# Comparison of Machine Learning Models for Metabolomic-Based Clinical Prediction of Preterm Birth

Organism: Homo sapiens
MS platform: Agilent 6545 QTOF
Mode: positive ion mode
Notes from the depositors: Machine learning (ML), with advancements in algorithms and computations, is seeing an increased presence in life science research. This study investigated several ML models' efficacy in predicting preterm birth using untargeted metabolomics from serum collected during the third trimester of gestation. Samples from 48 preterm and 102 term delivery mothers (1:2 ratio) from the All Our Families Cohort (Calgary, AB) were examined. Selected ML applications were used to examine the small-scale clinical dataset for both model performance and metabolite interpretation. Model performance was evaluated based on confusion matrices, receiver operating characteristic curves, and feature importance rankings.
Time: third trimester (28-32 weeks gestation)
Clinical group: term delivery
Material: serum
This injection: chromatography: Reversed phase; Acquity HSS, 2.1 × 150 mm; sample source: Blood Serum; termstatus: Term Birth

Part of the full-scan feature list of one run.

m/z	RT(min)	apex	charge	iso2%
137.998	1.88	3.7e2	-	-
116.016	1.88	7.3e2	-	-
184.094	1.88	3.2e2	-	-
253.117	1.90	5.0e2	-	-
149.037	1.90	4.8e2	-	-
167.013	1.90	3.9e2	-	-
234.133	1.91	5.6e2	-	-
181.058	1.91	4.6e2	-	-
98.059	1.92	3.6e2	-	-
116.070	1.92	4.3e2	-	-
204.123	1.93	1.1e3	-	-
113.523	1.93	1.3e3	-	-
182.078	1.93	9.2e2	-	-
277.058	1.93	5.6e2	-	-
242.010	1.93	3.7e2	-	-
139.033	1.94	1.9e3	-	-
231.017	1.94	7.4e2	-	-
168.035	1.94	4.9e2	-	-
185.012	1.94	3.9e2	-	-
217.038	1.94	3.9e2	-	-
124.990	1.94	7.9e2	-	-
93.010	1.94	4.6e2	-	-
166.039	1.94	4.1e2	-	-
145.035	1.95	6.2e2	-	-
138.053	1.95	3.3e2	-	-
100.075	1.95	7.9e2	-	-
289.125	1.95	6.2e2	-	-
122.096	1.98	5.4e2	-	-
91.504	1.99	4.6e2	-	-
183.063	1.99	9.2e2	-	-
110.008	2.00	5.2e2	-	-
246.132	2.00	4.4e2	-	-
103.023	2.00	3.5e2	-	-
112.956	2.01	3.5e2	-	-
88.075	2.02	4.2e2	-	-
159.064	2.02	3.2e2	-	-
170.154	2.03	4.4e2	-	-
144.048	2.04	1.6e3	-	-
180.063	2.04	3.4e2	-	-
242.100	2.05	5.7e2	-	-
202.180	2.07	3.8e2	-	-
215.089	2.08	8.6e2	-	-
104.008	2.08	6.5e2	-	-
152.068	2.09	4.2e2	-	-
69.495	2.09	3.2e2	-	-
189.043	2.09	1.7e3	-	-
124.076	2.09	4.6e2	-	-
240.084	2.10	5.2e2	-	-
127.073	2.11	1.0e3	-	-
156.027	2.11	4.1e2	-	-
227.052	2.12	7.5e2	-	-
88.509	2.12	4.5e2	-	-
203.088	2.12	3.5e2	-	-
81.009	2.12	3.1e2	-	-
139.963	2.13	3.6e2	-	-
61.007	2.14	1.3e3	-	-
156.063	2.14	5.7e2	-	-
243.083	2.14	4.0e2	-	-
115.961	2.14	3.5e2	-	-
163.034	2.16	6.1e2	-	-
186.074	2.17	6.0e2	-	-
101.060	2.17	5.1e2	-	-
132.053	2.18	6.6e2	-	-
216.196	2.18	5.4e2	-	-
320.095	2.18	5.3e2	-	-
168.065	2.18	3.6e2	-	-
112.956	2.19	3.3e2	-	-
201.073	2.19	3.8e2	-	-
124.028	2.20	1.2e3	-	-
228.066	2.20	6.8e2	-	-
155.001	2.21	2.0e3	-	-
275.109	2.21	4.8e2	-	-
204.123	2.21	4.7e2	-	-
157.047	2.22	1.8e3	-	-
247.049	2.22	9.4e2	-	-
99.044	2.22	9.2e2	-	-
139.036	2.22	9.0e2	-	-
98.518	2.22	6.4e2	-	-
212.000	2.22	4.0e2	-	-
98.059	2.22	3.8e2	-	-
105.934	2.22	3.7e2	-	-
334.173	2.23	4.4e2	-	-
193.045	2.23	3.5e2	-	-
120.042	2.24	3.2e2	-	-
247.129	2.24	1.1e3	-	-
170.042	2.25	3.4e2	-	-
100.076	2.25	3.7e2	-	-
247.104	2.26	4.2e2	-	-
203.089	2.26	4.1e2	-	-
113.060	2.26	3.4e2	-	-
146.063	2.26	1.1e3	-	-
69.994	2.26	4.0e2	-	-
305.085	2.27	4.1e2	-	-
237.120	2.27	3.5e2	-	-
183.063	2.30	4.1e2	-	-
237.112	2.30	3.1e2	-	-
107.966	2.31	3.2e2	-	-
156.063	2.32	9.0e2	-	-
69.495	2.34	3.1e2	-	-
149.021	2.34	5.5e2	-	-
